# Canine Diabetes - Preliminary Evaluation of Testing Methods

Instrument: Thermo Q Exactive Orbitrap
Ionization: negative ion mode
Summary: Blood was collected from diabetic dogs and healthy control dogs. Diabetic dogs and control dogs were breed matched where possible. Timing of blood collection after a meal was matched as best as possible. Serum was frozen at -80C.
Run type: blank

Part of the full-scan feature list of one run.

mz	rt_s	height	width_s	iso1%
105.0329	964	2.5e4	3	-
121.9046	964	2.1e4	2	-
80.0249	964	1.4e5	107	-
206.9321	965	2.1e4	6	-
93.0283	965	4.1e4	9	-
201.0892	965	2.2e4	2	-
117.0606	965	2.8e4	1	-
116.9621	966	1.3e5	12	-
112.0154	966	2.7e4	1	-
221.8493	966	2.0e4	5	-
169.8770	966	2.1e4	8	-
800.5454	966	4.4e4	1	-
338.7606	966	2.3e4	2	-
200.8589	967	3.5e4	4	-
138.0308	967	3.1e4	2	-
340.8591	967	3.1e4	6	-
116.8958	967	1.2e5	4	-
115.0514	967	3.2e4	8	-
151.0128	967	2.5e4	2	-
181.0731	967	2.1e4	2	-
842.5445	968	2.1e4	5	-
160.0701	968	2.1e4	13	-
142.9821	968	2.0e4	1	-
217.0838	968	2.0e4	4	-
264.8589	969	3.9e4	6	-
330.8990	970	2.0e4	3	-
116.8930	970	7.8e4	1	-
222.8469	970	2.1e4	5	-
101.0241	971	2.2e4	2	-
149.0832	971	2.1e4	2	-
116.0349	971	2.1e4	1	-
192.0889	971	2.1e4	2	-
140.8873	971	3.0e4	3	-
144.0316	971	3.2e4	4	-
176.8432	971	3.0e4	7	-
86.0243	971	2.1e4	2	-
214.0833	971	2.0e4	2	-
210.8210	972	3.1e4	7	-
119.0487	972	3.3e4	7	-
200.0578	972	5.1e4	9	-
117.0287	972	4.5e4	4	-
186.0423	972	3.0e4	1	-
130.0285	972	2.6e4	1	-
144.0443	972	2.5e4	3	-
197.0579	972	2.3e4	1	-
179.0938	972	2.3e4	2	-
199.0627	972	2.2e4	4	-
181.0729	972	2.1e4	4	-
870.5498	972	2.1e4	4	-
112.9987	973	6.4e4	3	-
181.0520	973	3.1e4	1	-
277.0091	973	2.8e4	1	-
186.9138	973	2.1e4	4	-
137.9670	973	2.4e4	2	-
816.5274	973	2.4e4	3	-
157.0615	974	2.3e4	3	-
195.9255	974	2.1e4	13	-
535.1791	974	2.3e4	1	-
225.7959	975	2.6e4	2	-
288.8367	975	2.4e4	2	-
252.1003	975	2.6e4	2	-
153.0306	975	2.3e4	2	-
846.5624	975	3.3e4	5	-
96.0087	975	2.9e4	2	-
223.0736	975	2.8e4	4	-
533.1818	975	4.2e4	4	-
174.0421	976	4.5e4	2	-
106.0702	976	3.3e4	2	-
84.0198	976	2.8e4	4	-
816.5798	976	2.6e4	2	-
116.0349	976	2.3e4	1	-
134.0597	976	3.5e4	3	-
135.0392	976	2.8e4	4	-
192.0890	976	2.4e4	1	-
227.1050	976	2.3e4	3	-
122.0721	976	2.1e4	4	-
120.0441	976	2.6e4	3	-
177.0781	977	1.4e5	7	-
158.0471	977	1.4e5	78	-
202.0732	977	1.1e5	25	-
162.0673	977	1.1e5	10	-
198.0783	977	1.1e5	49	-
112.0517	977	1.0e5	1	-
190.0733	977	1.0e5	75	-
154.0621	977	9.8e4	1	-
137.0468	977	8.3e4	4	-
188.0576	977	8.1e4	20	-
151.0624	977	8.0e4	3	-
166.0620	977	7.1e4	6	-
174.0784	977	6.8e4	4	-
126.0671	977	6.6e4	1	-
193.0727	977	6.4e4	1	-
164.0579	977	6.2e4	4	-
216.0890	977	5.7e4	6	-
205.0729	977	5.6e4	2	-
146.0723	977	5.4e4	6	-
178.0734	977	4.9e4	2	-
139.0510	977	4.9e4	1	-
155.0461	977	4.8e4	1	-
162.0782	977	4.6e4	1	-
177.0417	977	4.4e4	4	-
176.0577	977	4.2e4	6	-
141.0305	977	4.1e4	1	-
174.0671	977	4.0e4	4	-
228.0888	977	4.0e4	2	-
168.0415	977	3.9e4	1	-
81.0453	977	3.9e4	4	-
172.0280	977	3.8e4	1	-
181.0729	977	3.7e4	2	-
243.0996	977	3.6e4	2	-
189.0418	977	3.6e4	1	-
187.0735	977	3.6e4	5	-
167.0572	977	3.5e4	4	-
201.0886	977	3.4e4	1	-
194.0570	977	3.2e4	2	-
173.0579	977	3.2e4	1	-
157.0617	977	3.1e4	2	-
232.0837	977	3.0e4	2	-
153.0305	977	2.9e4	2	-
217.0729	977	2.8e4	2	-
220.0839	977	2.8e4	1	-
128.0355	977	2.8e4	4	-
126.0197	977	2.6e4	2	-
241.0840	977	2.6e4	2	-
231.0996	977	2.5e4	2	-
164.0827	977	2.5e4	3	-
255.0997	977	2.5e4	2	-
170.0566	977	2.5e4	2	-
214.0834	977	2.5e4	2	-
239.1050	977	2.4e4	5	-
179.0937	977	2.4e4	1	-
187.0815	977	2.3e4	5	-
230.1045	977	2.3e4	1	-
206.0682	977	2.3e4	2	-
217.0837	977	2.2e4	6	-
170.9441	977	2.1e4	1	-
116.9622	977	1.2e5	3	-
161.0831	977	7.7e4	9	-
173.0466	977	7.6e4	19	-
213.0892	977	5.6e4	16	-
131.0443	977	5.5e4	7	-
183.0673	977	4.9e4	2	-
196.0725	977	4.1e4	2	-
118.0045	977	4.1e4	3	-
201.0782	977	3.9e4	2	-
212.0941	977	3.8e4	3	-
115.0514	977	3.3e4	2	-
156.0314	977	3.2e4	3	-
117.0601	977	3.0e4	4	-
252.1001	977	3.0e4	2	-
210.0785	977	6.3e4	8	-
116.7961	977	3.9e4	1	-
329.2332	978	2.0e4	5	-
870.5506	978	2.6e4	3	-
130.9362	978	2.3e4	4	-
199.0624	978	2.1e4	1	-
293.1763	978	2.1e4	3	-
342.8545	978	2.4e4	2	-
842.5463	978	2.1e4	2	-
180.8398	979	2.0e4	2	-
86.0244	979	2.4e4	4	-
204.9429	979	2.2e4	2	-
90.9811	980	2.8e4	4	-
96.0326	980	2.7e4	3	-
396.8910	980	2.0e4	2	-
116.8958	980	1.2e5	11	-
116.9639	980	8.8e4	2	-
176.8432	980	3.4e4	5	-
221.8004	980	2.9e4	3	-
842.5449	980	2.2e4	2	-
836.5823	980	2.1e4	3	-
112.9986	981	6.7e4	5	-
923.5821	981	4.9e4	64	-
178.0621	981	5.2e4	9	-
155.0461	981	4.7e4	2	-
143.0459	981	3.8e4	4	-
123.0394	981	3.4e4	4	-
141.0304	981	3.2e4	2	-
180.0777	981	3.2e4	2	-
125.0549	981	3.1e4	4	-
182.0566	981	3.1e4	4	-
134.0553	981	3.0e4	4	-
229.0841	981	2.8e4	2	-
157.0616	981	2.8e4	2	-
220.0838	981	2.7e4	7	-
151.0511	981	2.6e4	1	-
232.0837	981	2.4e4	5	-
129.0306	981	2.3e4	1	-
231.0996	981	2.1e4	2	-
187.0624	981	9.0e4	2	-
200.0940	981	4.4e4	10	-
203.0573	981	2.9e4	1	-
84.0198	981	2.9e4	2	-
111.0393	981	2.5e4	7	-
184.0720	981	2.3e4	2	-
88.9876	981	2.2e4	2	-
161.9137	981	2.2e4	2	-
223.0737	982	3.3e4	2	-
128.0253	982	3.0e4	4	-
816.5791	982	2.4e4	2	-
120.0441	982	2.4e4	4	-
157.0616	982	2.1e4	1	-
174.9263	982	3.3e4	5	-
151.0261	982	2.9e4	2	-
538.1273	982	3.4e4	3	-
879.5945	983	6.7e4	112	-
116.9621	983	1.2e5	7	-
228.0891	983	3.1e4	2	-
168.0413	983	2.0e4	6	-
116.7959	984	3.5e4	2	-
119.9241	984	2.2e4	2	-
299.2589	984	2.0e4	3	-
157.0616	984	2.1e4	4	-
130.9362	984	2.0e4	4	-
195.9255	984	2.2e4	2	-
116.8948	985	1.2e5	10	-
320.8904	985	2.1e4	3	-
325.1839	985	2.1e4	9	-
185.0467	985	2.1e4	8	-
180.8995	985	2.0e4	2	-
144.0316	986	3.3e4	2	-
120.0203	986	1.4e5	70	-
155.0363	986	1.2e5	5	-
184.0627	986	1.2e5	69	-
141.0207	986	7.4e4	3	-
156.0566	986	6.6e4	9	-
156.0313	986	5.2e4	1	-
211.0737	986	4.8e4	9	-
128.0254	986	3.9e4	2	-
115.0303	986	3.6e4	7	-
168.0313	986	3.6e4	4	-
114.0099	986	3.5e4	1	-
212.0941	986	3.2e4	3	-
102.0096	986	3.1e4	3	-
144.0442	986	2.9e4	1	-
164.0828	986	2.9e4	6	-
186.0424	986	2.7e4	4	-
158.0722	986	2.5e4	1	-
140.0254	986	2.3e4	3	-
144.0200	986	2.2e4	4	-
87.0196	986	2.1e4	2	-
149.0548	986	2.1e4	5	-
158.0550	986	3.2e4	5	-
129.0204	986	3.0e4	2	-
96.0327	986	2.3e4	4	-
112.9987	986	7.1e4	3	-
135.0200	986	3.2e4	3	-
218.0682	986	2.2e4	2	-
112.0154	986	2.2e4	4	-
175.0260	986	2.1e4	4	-
199.0626	986	2.1e4	2	-
138.0671	987	1.3e5	76	-
82.0293	987	1.3e5	44	-
93.0092	987	1.1e5	3	-
105.0455	987	8.3e4	109	-
170.0471	987	8.2e4	8	-
147.0311	987	6.8e4	12	-
132.0205	987	6.2e4	10	-
96.0564	987	6.1e4	13	-
205.0730	987	4.1e4	5	-
94.0406	987	3.9e4	4	-
132.0319	987	3.4e4	5	-
119.0487	987	3.1e4	4	-
158.0359	987	3.0e4	6	-
150.9978	987	2.9e4	8	-
232.9324	987	2.8e4	11	-
174.0422	987	2.7e4	5	-
185.0581	987	2.1e4	2	-
170.0567	987	2.0e4	5	-
150.0307	987	7.9e4	70	-
275.0110	987	5.2e4	36	-
800.5452	987	3.2e4	6	-
277.0091	987	2.9e4	4	-
226.0842	987	2.6e4	4	-
215.0685	987	2.1e4	3	-
255.0999	987	2.1e4	8	-
189.0417	988	3.3e4	4	-
90.9801	989	3.4e4	8	-
201.0781	989	3.4e4	11	-
199.0737	989	4.4e4	9	-
237.0894	989	3.4e4	1	-
172.0281	989	2.9e4	1	-
858.6120	989	2.8e4	1	-
203.0938	989	2.3e4	5	-
196.9718	989	9.4e4	61	-
106.0698	989	2.7e4	2	-
227.1051	989	2.3e4	2	-
144.0443	989	2.2e4	2	-
117.0605	990	4.7e4	4	-
197.0579	990	2.2e4	2	-
171.8313	990	2.2e4	4	-
116.7952	990	4.0e4	4	-
185.0830	990	4.7e4	1	-
167.0364	990	3.3e4	1	-
151.0260	990	2.3e4	1	-
118.0238	990	2.1e4	2	-
130.9363	991	2.0e4	2	-
821.5641	991	2.1e4	4	-
84.0198	992	3.1e4	2	-
134.0597	992	2.9e4	2	-
168.0313	992	2.3e4	3	-
237.0892	992	3.0e4	2	-
123.0315	992	2.7e4	3	-
767.5416	992	2.6e4	2	-
93.0202	992	3.3e4	1	-
126.0671	992	3.1e4	2	-
117.0288	992	2.9e4	8	-
122.0721	992	2.2e4	2	-
160.9114	992	2.2e4	2	-
145.9314	993	3.4e4	3	-
776.5447	993	2.3e4	2	-
165.9060	993	2.8e4	2	-
200.0940	993	4.3e4	5	-
144.0201	993	2.5e4	4	-
878.5915	994	1.1e5	134	-
850.5603	994	7.1e4	44	60
221.8491	994	2.4e4	4	-
179.0575	995	6.6e4	2	-
178.0734	995	3.8e4	2	-
155.0462	995	3.5e4	4	-
162.0783	995	3.0e4	4	-
168.0416	995	2.8e4	1	-
181.0731	995	2.6e4	2	-
134.0473	995	2.5e4	2	-
188.0940	995	2.4e4	3	-
112.0404	995	2.1e4	2	-
128.0354	995	2.0e4	2	-
148.0628	995	5.8e4	2	-
168.0778	995	5.7e4	2	-
174.0784	995	4.7e4	3	-
167.0574	995	4.3e4	2	-
196.0725	995	4.2e4	2	-
182.0566	995	3.7e4	2	-
220.0837	995	3.4e4	1	-
226.0840	995	2.8e4	3	-
218.0683	995	2.6e4	3	-
206.0682	995	2.5e4	2	-
241.0842	995	2.1e4	2	-
218.9618	995	2.0e4	11	-
127.8972	995	4.0e4	20	-
927.5249	995	9.2e4	111	-
201.0780	995	2.9e4	4	-
187.0982	995	2.7e4	2	-
136.0150	995	2.1e4	4	-
90.9801	995	2.8e4	4	-
130.0285	995	2.2e4	2	-
158.9118	995	2.1e4	16	-
207.9346	996	5.4e4	42	-
118.9922	996	5.1e4	130	-
836.5812	996	2.3e4	2	-
116.9618	997	1.3e5	5	-
106.0700	997	2.5e4	3	-
362.8753	997	3.6e4	1	-
84.9508	997	2.1e4	2	-
223.7981	997	4.3e4	24	-
219.8535	997	3.7e4	17	-
775.5978	997	2.9e4	5	30
204.9346	997	2.2e4	6	-
117.0599	997	3.7e4	2	-
116.7957	997	3.4e4	2	-
113.0354	998	1.0e5	1	-
112.0516	998	9.8e4	1	-
152.0463	998	7.4e4	1	-
154.0622	998	6.8e4	1	-
193.0729	998	5.9e4	1	-
148.0629	998	5.8e4	1	-
151.0623	998	5.7e4	1	-
178.0622	998	5.5e4	2	-
126.0671	998	4.6e4	2	-
168.0778	998	4.6e4	1	-
167.0571	998	4.2e4	1	-
196.0725	998	4.1e4	1	-
98.0356	998	4.0e4	1	-
94.0406	998	3.7e4	1	-
143.0462	998	3.5e4	1	-
139.0511	998	3.4e4	1	-
172.0279	998	3.4e4	2	-
182.0568	998	3.3e4	1	-
213.0893	998	3.1e4	2	-
218.0679	998	2.8e4	2	-
138.0310	998	2.8e4	1	-
232.0836	998	2.7e4	1	-
122.0552	998	2.3e4	2	-
186.0425	998	2.2e4	1	-
141.0304	998	2.1e4	3	-
185.9159	999	7.6e4	201	-
284.8414	999	2.5e4	6	-
766.5382	999	4.1e4	19	-
167.0366	999	3.5e4	2	-
922.5784	999	8.7e4	98	-
857.6036	1000	7.9e4	74	-
257.8453	1000	6.3e4	43	-
354.8282	1000	3.1e4	2	-
116.9619	1001	1.3e5	2	-
223.0280	1001	2.8e4	3	-
293.1762	1001	2.5e4	2	-
655.1587	1001	9.5e4	3	62
254.8517	1001	3.9e4	7	-
240.0602	1001	3.1e4	6	-
129.0559	1001	2.1e4	7	-
